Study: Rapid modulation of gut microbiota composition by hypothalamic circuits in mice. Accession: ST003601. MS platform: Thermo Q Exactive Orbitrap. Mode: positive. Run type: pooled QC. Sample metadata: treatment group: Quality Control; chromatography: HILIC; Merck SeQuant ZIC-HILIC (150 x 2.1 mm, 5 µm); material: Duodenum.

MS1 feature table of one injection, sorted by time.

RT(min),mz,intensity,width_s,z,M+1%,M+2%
26.34,240.944,6.2e4,208,-,-,-
26.34,114.070,6.2e4,16,-,-,-
26.34,199.917,4.4e4,173,-,-,-
26.34,85.076,3.4e4,29,-,-,-
26.34,117.066,3.4e4,35,-,-,-
26.40,81.025,5.1e4,64,-,-,-
26.50,130.159,6.5e5,19,-,-,-
26.50,82.053,5.7e4,19,-,-,-
26.50,183.975,2.5e4,112,-,-,-
26.50,318.886,2.1e4,39,-,-,-
26.56,88.076,4.6e5,16,-,-,-
26.56,138.995,7.5e4,289,-,-,-
26.56,441.340,2.8e4,170,-,-,-
26.56,351.854,2.0e4,55,-,-,-
26.61,274.866,2.5e4,189,-,-,-
26.66,104.071,8.5e5,22,-,-,-
26.66,76.039,3.7e5,19,-,-,-
26.72,81.050,2.8e4,26,-,-,-
26.77,148.993,7.6e5,218,1,3,-
26.77,108.068,5.2e5,13,-,-,-
26.77,79.990,4.8e5,51,-,-,-
26.77,61.040,2.4e5,29,-,-,-
26.77,83.067,5.5e4,32,-,-,-
26.77,257.934,4.1e4,109,-,-,-
26.77,233.971,3.3e4,29,-,-,-
26.77,142.098,2.2e4,35,-,-,-
26.77,635.543,2.0e4,45,-,-,-
26.82,94.053,4.7e5,22,-,-,-
26.82,425.337,6.0e4,414,-,-,-
26.82,266.877,4.7e4,131,-,-,-
26.82,180.088,2.7e4,38,-,-,-
26.82,123.100,2.6e4,327,-,-,-
26.82,183.965,2.5e4,58,-,-,-
26.82,150.091,2.5e4,77,-,-,-
26.82,234.957,2.4e4,35,-,-,-
26.82,282.119,2.3e4,247,-,-,-
26.82,127.032,2.0e4,93,-,-,-
26.88,332.824,2.3e4,131,-,-,-
26.93,82.053,7.2e4,35,-,-,-
26.93,217.979,2.7e4,121,-,-,-
26.93,217.155,2.2e4,35,-,-,-
26.98,130.159,7.1e5,22,-,-,-
26.98,88.076,4.7e5,58,-,-,-
26.98,96.064,4.3e5,61,-,-,-
26.98,76.039,3.3e5,26,-,-,-
26.98,61.040,2.3e5,13,-,-,-
26.98,165.925,2.0e5,167,-,-,-
26.98,250.903,8.7e4,131,-,-,-
26.98,247.847,5.5e4,144,-,-,-
26.98,223.884,4.2e4,128,-,-,-
26.98,125.939,4.1e4,278,-,-,-
26.98,191.962,3.0e4,253,-,-,-
26.98,225.881,2.9e4,99,-,-,-
26.98,222.954,2.6e4,151,-,-,-
26.98,334.821,2.5e4,93,-,-,-
26.98,228.134,2.3e4,273,-,-,-
26.98,198.087,2.3e4,115,-,-,-
26.98,164.107,2.2e4,74,-,-,-
27.03,81.065,4.7e4,32,-,-,-
27.03,335.879,2.7e4,160,-,-,-
27.03,152.118,2.5e4,173,-,-,-
27.03,341.923,2.2e4,26,-,-,-
27.09,108.068,5.3e5,16,-,-,-
27.09,62.060,2.2e5,32,-,-,-
27.09,83.081,1.8e5,54,-,-,-
27.09,208.918,1.8e5,244,-,-,-
27.09,165.112,3.2e4,67,-,-,-
27.09,232.989,2.4e4,244,-,-,-
27.09,438.321,2.2e4,119,-,-,-
27.09,190.107,2.1e4,48,-,-,-
27.14,130.086,1.2e6,77,-,-,-
27.14,232.911,1.2e5,195,-,-,-
27.14,84.044,4.5e4,19,-,-,-
27.14,196.097,2.6e4,48,-,-,-
27.14,190.020,2.3e4,58,-,-,-
27.19,94.053,5.4e5,58,-,-,-
27.19,215.979,7.6e4,179,-,-,-
27.19,167.922,7.1e4,135,-,-,-
27.19,183.897,2.9e4,157,-,-,-
27.19,183.113,2.3e4,22,-,-,-
27.19,188.139,2.2e4,93,-,-,-
27.19,106.068,2.2e4,93,-,-,-
27.19,330.279,2.1e4,32,-,-,-
27.25,116.071,9.3e5,67,-,-,-
27.25,72.081,2.6e5,26,-,-,-
27.25,181.899,6.4e4,259,-,-,-
27.25,81.025,6.0e4,77,-,-,-
27.25,191.885,3.8e4,48,-,-,-
27.25,124.039,2.7e4,106,-,-,-
27.41,95.063,5.5e4,151,-,-,-
27.41,172.108,2.2e4,121,-,-,-
27.46,114.070,4.7e4,42,-,-,-
27.46,636.554,2.3e4,16,-,-,-
27.52,104.107,7.1e5,16,1,4,-
27.52,79.990,4.1e5,35,-,-,-
27.52,307.802,3.2e4,96,-,-,-
27.52,106.039,2.9e4,405,-,-,-
27.52,105.070,2.6e4,122,-,-,-
27.57,60.045,4.0e5,67,-,-,-
27.57,67.042,3.9e5,13,-,-,-
27.57,114.064,1.2e5,32,-,-,-
27.57,249.844,6.2e4,90,-,-,-
27.57,211.952,5.0e4,195,-,-,-
27.57,110.060,5.0e4,19,-,-,-
27.57,200.103,2.5e4,58,-,-,-
27.57,221.026,2.4e4,42,-,-,-
27.57,112.039,2.3e4,77,-,-,-
27.57,121.059,2.2e4,35,-,-,-
27.57,169.133,2.0e4,112,-,-,-
27.62,84.081,1.2e6,48,-,-,-
27.62,138.116,2.3e4,90,-,-,-
27.62,65.026,2.1e4,99,-,-,-
27.68,72.081,2.3e5,22,-,-,-
27.68,84.044,5.5e4,19,-,-,-
27.68,135.092,2.1e4,19,-,-,-
27.73,60.045,4.1e5,10,-,-,-
27.78,61.040,2.6e5,54,-,-,-
27.78,83.081,2.1e5,35,-,-,-
27.78,108.057,8.9e4,364,-,-,-
27.78,68.045,2.5e4,224,-,-,-
27.84,116.071,1.0e6,32,-,-,-
27.84,83.058,5.3e5,45,-,-,-
27.84,82.053,7.9e4,42,-,-,-
27.84,174.953,7.5e4,163,-,-,-
27.89,130.159,6.5e5,35,-,-,-
27.89,88.076,4.4e5,22,-,-,-
27.89,230.915,1.9e5,214,-,-,-
27.89,90.094,4.0e4,26,-,-,-
27.89,134.045,2.5e4,86,-,-,-
27.89,142.097,2.3e4,38,-,-,-
27.89,201.865,2.2e4,83,-,-,-
27.89,341.923,2.2e4,42,-,-,-
27.89,150.091,2.1e4,32,-,-,-
27.94,60.045,4.0e5,16,-,-,-
27.94,110.060,5.1e4,64,-,-,-
27.94,114.070,5.1e4,29,-,-,-
27.94,145.108,2.2e4,77,-,-,-
28.00,72.081,3.1e5,38,-,-,-
28.10,82.048,8.8e5,45,-,-,-
28.10,84.057,8.1e5,22,-,-,-
28.10,102.091,6.9e5,96,-,-,-
28.10,79.990,4.3e5,35,-,-,-
28.10,67.042,4.1e5,26,-,-,-
28.10,213.983,2.5e5,282,-,-,-
28.10,120.056,2.5e5,483,-,-,-
28.10,62.060,2.3e5,58,-,-,-
28.10,172.956,2.2e5,240,-,-,-
28.10,111.020,2.7e4,64,-,-,-
28.10,426.340,2.2e4,19,-,-,-
28.10,180.022,2.1e4,22,-,-,-
28.16,189.888,4.8e4,153,-,-,-
28.16,134.071,2.8e4,529,-,-,-
28.16,165.112,2.7e4,38,-,-,-
28.16,202.180,2.5e4,80,-,-,-
28.16,192.102,2.4e4,64,-,-,-
28.16,82.065,2.3e4,29,-,-,-
28.16,228.134,2.2e4,73,-,-,-
28.16,277.910,2.2e4,35,-,-,-
28.21,61.040,2.9e5,19,-,-,-
28.21,130.050,2.0e5,90,-,-,-
28.26,108.068,6.1e5,86,-,-,-
28.26,83.080,3.1e5,13,-,-,-
28.26,110.020,1.9e5,160,-,-,-
28.26,83.039,1.8e5,16,-,-,-
28.26,372.290,3.4e4,26,-,-,-
28.26,331.284,2.8e4,32,-,-,-
28.26,216.196,2.7e4,154,-,-,-
28.26,140.107,2.6e4,215,-,-,-
28.26,182.139,2.5e4,83,-,-,-
28.26,392.315,2.4e4,54,-,-,-
28.26,203.862,2.4e4,35,-,-,-
28.26,353.268,2.1e4,41,-,-,-
28.26,180.088,2.1e4,61,-,-,-
28.32,116.071,1.1e6,16,-,-,-
28.32,82.048,7.8e5,22,-,-,-
28.32,104.071,6.6e5,263,-,-,-
28.32,130.159,6.5e5,45,-,-,-
28.32,123.055,5.9e5,147,-,-,-
28.32,67.042,3.9e5,13,-,-,-
28.32,72.081,3.6e5,19,1,7,-
28.32,60.081,2.5e5,118,-,-,-
28.32,227.956,7.6e4,144,-,-,-
28.32,269.107,6.8e4,291,-,-,-
28.32,390.300,3.5e4,86,-,-,-
28.32,172.133,2.8e4,67,-,-,-
28.32,199.108,2.5e4,64,-,-,-
28.37,83.058,6.8e5,16,-,-,-
28.37,138.906,2.1e4,38,-,-,-
28.42,61.040,3.2e5,13,-,-,-
28.42,179.118,2.1e4,86,-,-,-
28.53,107.967,9.9e5,57,-,-,-
28.53,82.053,9.0e4,38,-,-,-
28.53,81.025,6.1e4,121,-,-,-
28.53,205.862,2.8e4,156,-,-,-
28.53,131.929,2.4e4,25,-,-,-
28.53,123.100,2.4e4,41,-,-,-
28.53,91.029,2.2e4,29,-,-,-
28.53,184.108,2.1e4,32,-,-,-
28.58,137.046,8.4e5,32,-,-,-
28.58,83.040,3.3e5,45,-,-,-
28.58,81.048,1.1e5,32,-,-,-
28.58,181.133,5.1e4,77,-,-,-
28.58,377.324,4.9e4,227,-,-,-
28.58,85.076,3.1e4,45,-,-,-
28.58,192.077,2.3e4,70,-,-,-
28.58,146.092,2.3e4,25,-,-,-
28.58,848.768,2.2e4,45,-,-,-
28.63,409.314,5.3e4,125,-,-,-
28.63,167.056,2.7e4,108,-,-,-
28.63,156.102,2.7e4,57,-,-,-
28.63,400.321,2.6e4,240,-,-,-
28.63,171.113,2.3e4,89,-,-,-
28.63,154.123,2.0e4,32,-,-,-
28.69,74.096,7.8e5,22,-,-,-
28.69,104.107,5.1e5,41,-,-,-
28.69,66.034,2.3e5,51,-,-,-
28.69,225.959,1.2e5,173,-,-,-
28.69,82.053,8.7e4,45,-,-,-
28.69,185.092,3.5e4,92,-,-,-
28.69,503.501,3.2e4,70,-,-,-
28.69,441.340,2.9e4,125,-,-,-
28.69,369.263,2.8e4,179,-,-,-
28.69,196.126,2.4e4,41,-,-,-
28.69,79.030,2.1e4,19,-,-,-
28.69,384.346,2.1e4,38,-,-,-
28.79,83.080,3.1e5,25,-,-,-
28.79,171.076,4.9e4,96,-,-,-
28.79,95.085,2.5e4,157,-,-,-
28.85,758.568,3.1e4,73,-,-,-
28.85,151.059,3.1e4,25,-,-,-
28.90,256.263,4.5e4,54,-,-,-
28.90,330.278,2.4e4,131,-,-,-
28.90,187.126,2.2e4,32,-,-,-
28.95,95.057,6.5e4,253,-,-,-
28.95,183.897,2.2e4,45,-,-,-
29.00,355.284,3.2e4,96,-,-,-
29.00,786.599,2.7e4,38,-,-,-
29.00,297.119,2.5e4,19,-,-,-
29.00,188.139,2.3e4,32,-,-,-
29.00,177.102,2.2e4,116,-,-,-
29.06,84.057,1.0e6,54,1,6,-
29.06,102.091,9.7e5,67,1,7,-
29.06,74.096,8.1e5,29,-,-,-
29.06,108.068,6.0e5,35,-,-,-
29.06,96.057,7.5e4,170,-,-,-
29.06,196.910,6.8e4,125,-,-,-
29.06,198.907,6.5e4,109,-,-,-
29.06,220.977,5.1e4,57,-,-,-
29.06,208.119,4.7e4,51,-,-,-
29.06,280.263,4.3e4,48,-,-,-
29.06,118.065,2.9e4,25,-,-,-
29.06,196.097,2.9e4,54,-,-,-
29.06,186.087,2.7e4,70,-,-,-
29.06,60.045,2.4e4,19,-,-,-
29.06,160.097,2.4e4,74,-,-,-
29.06,246.889,2.2e4,38,-,-,-
29.06,168.113,2.1e4,96,-,-,-
29.11,83.063,8.3e5,32,-,-,-
29.11,130.159,6.6e5,45,-,-,-
29.11,83.081,4.1e5,19,-,-,-
29.11,184.933,2.1e5,169,-,-,-
29.11,369.351,6.0e4,45,1,35,-
29.11,111.044,3.5e4,48,-,-,-
29.11,170.081,3.4e4,38,-,-,-
29.11,310.310,3.1e4,177,-,-,-
29.11,391.284,2.8e4,64,-,-,-
29.11,300.289,2.7e4,308,-,-,-
29.11,146.060,2.2e4,96,-,-,-
29.16,61.040,4.1e5,48,-,-,-
29.16,84.044,1.1e5,61,-,-,-
29.16,210.124,2.7e4,70,-,-,-
29.16,215.125,2.4e4,57,-,-,-
29.16,188.927,2.2e4,105,-,-,-
29.22,186.930,1.3e5,163,-,-,-
29.22,110.060,4.4e4,35,-,-,-
29.22,113.034,4.2e4,70,-,-,-
29.22,146.092,2.3e4,35,-,-,-
29.22,353.268,2.2e4,35,-,-,-
29.22,71.013,2.2e4,25,-,-,-
29.22,213.123,2.1e4,64,-,-,-
29.27,146.980,8.7e5,404,-,-,-
29.27,137.046,8.1e5,93,-,-,-
29.27,88.039,7.8e5,134,-,-,-
29.27,60.045,7.7e5,32,1,4,-
29.27,94.053,5.1e5,154,-,-,-
29.27,72.081,4.1e5,83,-,-,-
29.27,79.990,4.1e5,16,-,-,-
29.27,83.040,3.6e5,16,-,-,-
29.27,130.050,3.0e5,83,1,8,-
29.27,62.060,2.3e5,105,-,-,-
29.27,127.050,5.4e4,108,-,-,-
29.27,355.340,3.2e4,188,-,-,-
29.27,251.910,3.1e4,74,-,-,-
29.27,204.087,2.9e4,67,-,-,-
29.27,182.009,2.7e4,64,-,-,-
29.27,226.012,2.3e4,26,-,-,-
29.27,150.091,2.1e4,193,-,-,-
29.27,135.092,2.1e4,113,-,-,-
29.27,297.242,2.1e4,29,-,-,-
29.32,83.063,7.7e5,77,-,-,-
29.32,66.034,2.3e5,19,-,-,-
29.32,82.065,2.7e4,61,-,-,-
29.32,480.368,2.6e4,173,-,-,-
29.32,326.305,2.5e4,67,-,-,-
29.32,180.088,2.2e4,35,-,-,-
29.32,123.092,2.1e4,174,-,-,-
29.38,84.044,1.1e5,16,-,-,-
29.38,112.076,2.3e4,99,-,-,-
29.38,187.087,2.1e4,129,-,-,-
29.43,61.040,3.5e5,19,-,-,-
29.43,83.040,2.9e5,19,-,-,-
29.43,101.071,8.8e4,118,-,-,-
29.43,192.102,2.7e4,48,-,-,-
29.43,205.097,2.0e4,45,-,-,-
29.48,60.045,6.2e5,39,-,-,-
29.48,424.305,2.9e4,266,-,-,-
29.48,124.039,2.5e4,45,-,-,-
29.54,74.096,7.8e5,35,-,-,-
29.54,66.034,1.9e5,39,-,-,-
29.54,83.082,1.7e5,19,-,-,-
29.54,83.070,5.1e4,77,-,-,-
29.54,110.060,5.1e4,19,-,-,-
29.54,90.094,3.5e4,116,-,-,-
29.54,123.100,2.5e4,70,-,-,-
29.54,130.065,2.1e4,70,-,-,-
29.54,179.118,2.0e4,174,-,-,-
29.59,108.068,5.7e5,19,-,-,-
29.59,88.076,4.8e5,99,-,-,-
29.59,84.044,7.8e4,16,-,-,-
29.59,83.070,5.5e4,41,-,-,-
29.59,331.283,2.4e4,41,-,-,-
29.64,140.070,2.6e4,61,-,-,-
29.64,228.134,2.0e4,74,-,-,-
29.70,82.053,8.9e4,16,-,-,-
29.70,81.042,8.6e4,10,-,-,-
29.80,79.029,4.4e5,23,-,-,-
29.80,138.906,2.2e4,120,-,-,-
29.86,105.110,2.6e4,68,-,-,-
29.91,88.076,4.7e5,23,-,-,-
29.91,104.037,2.6e4,132,-,-,-
29.91,68.045,2.1e4,74,-,-,-
29.97,81.025,5.1e4,94,-,-,-
29.97,172.108,2.1e4,45,-,-,-
30.13,88.076,4.6e5,20,-,-,-
30.13,60.081,2.5e5,23,-,-,-
30.18,114.071,3.9e4,39,-,-,-
30.18,229.154,2.7e4,201,-,-,-
30.24,94.065,2.3e4,29,-,-,-
30.29,61.040,2.0e5,23,-,-,-
30.29,82.053,7.8e4,23,-,-,-
30.29,744.551,2.0e4,36,-,-,-
30.34,130.159,7.6e5,68,-,-,-
30.34,83.041,1.4e5,26,-,-,-
30.40,108.068,6.0e5,39,-,-,-
30.40,76.039,2.9e5,19,-,-,-
30.40,84.044,9.3e4,68,-,-,-
30.40,170.081,3.3e4,103,-,-,-
30.40,137.107,2.3e4,16,-,-,-
30.40,161.107,2.2e4,120,-,-,-
30.45,114.062,4.5e4,46,-,-,-
30.45,123.099,2.7e4,26,-,-,-
30.51,60.045,3.3e5,52,-,-,-
30.51,83.080,1.7e5,13,-,-,-
30.51,110.060,4.0e4,55,-,-,-
30.51,137.051,2.6e4,49,-,-,-
30.51,355.283,2.2e4,55,-,-,-
30.56,137.046,6.8e5,55,-,-,-
30.56,254.160,2.2e4,29,-,-,-
30.56,84.060,2.2e4,29,-,-,-
30.56,327.201,2.1e4,16,-,-,-
30.72,96.064,4.0e5,13,-,-,-
30.72,83.080,1.7e5,16,-,-,-
30.72,82.053,7.2e4,20,-,-,-
30.72,204.123,2.5e4,68,-,-,-
30.72,146.137,2.1e4,55,-,-,-
30.72,185.092,2.0e4,88,-,-,-
30.78,95.064,4.8e4,16,-,-,-
30.78,261.131,2.1e4,65,-,-,-
30.83,146.980,8.6e5,62,-,-,-
30.83,74.096,7.9e5,71,-,-,-
30.83,82.048,7.5e5,65,-,-,-
30.83,88.076,4.9e5,52,-,-,-
30.83,114.071,3.8e4,39,-,-,-
30.83,171.113,2.1e4,91,-,-,-
30.83,198.087,2.1e4,81,-,-,-
30.83,150.066,2.0e4,91,-,-,-
30.89,96.057,6.3e4,104,-,-,-
30.89,372.289,2.3e4,29,-,-,-
30.89,99.063,2.2e4,75,-,-,-
30.94,110.060,4.0e4,39,-,-,-
30.99,83.081,1.6e5,49,-,-,-
30.99,123.100,3.1e4,88,-,-,-
31.05,130.159,8.5e5,42,-,-,-
31.05,96.064,4.0e5,52,-,-,-
31.05,79.990,4.0e5,126,-,-,-
31.05,95.063,4.7e4,16,-,-,-
31.05,103.050,2.4e4,168,-,-,-
31.10,74.096,7.9e5,23,-,-,-
31.10,60.081,2.5e5,26,-,-,-
31.10,66.034,1.8e5,65,-,-,-
